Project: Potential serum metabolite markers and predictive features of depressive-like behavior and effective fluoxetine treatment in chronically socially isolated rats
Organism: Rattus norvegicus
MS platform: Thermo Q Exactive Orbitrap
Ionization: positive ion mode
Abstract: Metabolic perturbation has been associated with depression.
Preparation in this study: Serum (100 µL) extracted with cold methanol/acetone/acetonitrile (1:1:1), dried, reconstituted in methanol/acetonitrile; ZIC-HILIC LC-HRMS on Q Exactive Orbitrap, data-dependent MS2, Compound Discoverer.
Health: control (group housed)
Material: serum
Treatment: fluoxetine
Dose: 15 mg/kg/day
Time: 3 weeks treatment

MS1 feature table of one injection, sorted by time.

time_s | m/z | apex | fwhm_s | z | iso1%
782 | 298.1002 | 1.3e6 | 13 | 1 | 10
782 | 403.2289 | 1.1e6 | 13 | 1 | 17
782 | 305.1447 | 1.1e6 | 13 | - | -
782 | 238.0445 | 3.0e5 | 13 | - | -
782 | 180.0863 | 2.3e5 | 20 | - | -
782 | 320.0820 | 2.2e5 | 17 | - | -
782 | 522.2019 | 2.2e5 | 10 | - | -
782 | 342.0639 | 1.2e5 | 13 | - | -
782 | 259.0916 | 8.8e4 | 13 | - | -
782 | 277.1155 | 8.5e4 | 10 | - | -
782 | 260.0264 | 8.4e4 | 13 | - | -
782 | 168.0652 | 6.0e4 | 40 | - | -
782 | 250.0913 | 5.9e4 | 27 | - | -
782 | 195.0040 | 4.5e4 | 20 | - | -
782 | 140.0105 | 4.2e4 | 13 | - | -
782 | 320.1627 | 4.2e4 | 13 | - | -
782 | 425.2111 | 4.1e4 | 13 | - | -
782 | 118.0901 | 2.2e4 | 30 | - | -
782 | 129.0737 | 2.1e4 | 73 | - | -
785 | 235.0920 | 1.3e6 | 13 | - | -
788 | 138.9950 | 4.5e5 | 73 | - | -
788 | 110.0198 | 1.7e5 | 20 | - | -
788 | 180.0215 | 1.5e5 | 46 | - | -
788 | 181.9879 | 1.2e5 | 132 | - | -
788 | 180.9894 | 1.1e5 | 17 | - | -
788 | 215.1022 | 9.1e4 | 13 | - | -
788 | 141.9580 | 9.1e4 | 17 | - | -
788 | 183.9885 | 8.0e4 | 20 | - | -
788 | 169.9770 | 6.1e4 | 17 | - | -
788 | 198.0040 | 4.5e4 | 47 | - | -
788 | 155.9736 | 3.7e4 | 205 | - | -
788 | 183.0095 | 3.7e4 | 60 | - | -
788 | 167.0813 | 2.8e4 | 50 | - | -
788 | 204.0864 | 2.6e4 | 20 | - | -
788 | 113.9633 | 2.3e4 | 47 | - | -
792 | 104.1068 | 1.5e6 | 47 | - | -
792 | 74.0963 | 1.5e6 | 26 | - | -
792 | 295.0950 | 3.8e5 | 13 | - | -
792 | 133.0606 | 2.5e5 | 13 | - | -
792 | 220.0812 | 7.8e4 | 26 | - | -
792 | 267.1712 | 4.4e4 | 103 | - | -
792 | 106.0523 | 4.3e4 | 63 | - | -
792 | 189.0730 | 4.3e4 | 83 | - | -
792 | 243.0952 | 4.0e4 | 26 | - | -
792 | 191.0399 | 3.2e4 | 57 | - | -
792 | 195.9931 | 2.8e4 | 169 | - | -
792 | 260.1233 | 2.6e4 | 17 | - | -
795 | 152.0703 | 5.0e5 | 30 | 1 | 11
795 | 151.0863 | 6.9e4 | 33 | - | -
795 | 647.8153 | 4.1e4 | 13 | - | -
795 | 80.9478 | 3.9e4 | 60 | - | -
795 | 216.9224 | 3.6e4 | 37 | - | -
795 | 241.0288 | 3.5e4 | 43 | - | -
798 | 105.0422 | 1.5e6 | 27 | - | -
798 | 169.0968 | 6.2e5 | 27 | 1 | 9
798 | 134.0598 | 1.0e5 | 30 | - | -
798 | 83.0520 | 7.8e4 | 60 | - | -
798 | 207.0973 | 5.1e4 | 17 | - | -
798 | 354.9309 | 4.0e4 | 57 | - | -
798 | 171.1125 | 3.6e4 | 30 | - | -
798 | 545.3419 | 2.2e4 | 23 | - | -
802 | 277.0458 | 6.2e5 | 13 | - | -
802 | 184.1442 | 2.7e5 | 17 | - | -
802 | 299.0277 | 2.3e5 | 13 | - | -
802 | 126.0218 | 1.3e5 | 13 | - | -
802 | 248.1235 | 1.2e5 | 13 | - | -
802 | 338.1549 | 7.6e4 | 27 | - | -
802 | 124.0755 | 5.4e4 | 126 | - | -
805 | 698.3393 | 2.7e5 | 14 | 2 | 69
805 | 206.1019 | 1.2e5 | 40 | - | -
805 | 180.1017 | 2.3e4 | 50 | - | -
808 | 90.0548 | 1.7e6 | 37 | - | -
808 | 123.0852 | 1.3e6 | 99 | - | -
808 | 144.9819 | 1.3e6 | 57 | 1 | 5
808 | 582.2919 | 1.1e6 | 17 | 2 | 56
808 | 668.3340 | 8.9e5 | 14 | 2 | 65
808 | 88.0755 | 7.9e5 | 67 | - | -
808 | 266.1590 | 4.7e5 | 14 | - | -
808 | 238.1543 | 3.8e5 | 14 | - | -
808 | 82.0480 | 3.0e5 | 93 | - | -
808 | 288.1910 | 2.8e5 | 20 | 1 | 15
808 | 246.0942 | 2.2e5 | 33 | 1 | 10
808 | 224.1124 | 2.2e5 | 27 | - | -
808 | 224.0112 | 2.0e5 | 188 | - | -
808 | 262.1027 | 1.9e5 | 14 | - | -
808 | 243.1445 | 1.9e5 | 17 | - | -
808 | 158.9637 | 1.1e5 | 57 | - | -
808 | 302.1339 | 8.1e4 | 14 | - | -
808 | 254.1493 | 6.8e4 | 17 | - | -
808 | 157.0056 | 6.0e4 | 126 | - | -
808 | 186.9807 | 5.0e4 | 159 | - | -
808 | 103.9550 | 3.3e4 | 165 | - | -
808 | 222.0676 | 2.8e4 | 103 | - | -
808 | 92.0367 | 2.2e4 | 43 | - | -
808 | 170.0809 | 2.2e4 | 57 | - | -
812 | 105.0421 | 1.5e6 | 20 | - | -
812 | 227.1384 | 3.0e5 | 13 | - | -
812 | 667.2389 | 1.2e5 | 20 | - | -
812 | 290.0862 | 5.8e4 | 20 | - | -
812 | 470.1496 | 4.9e4 | 17 | - | -
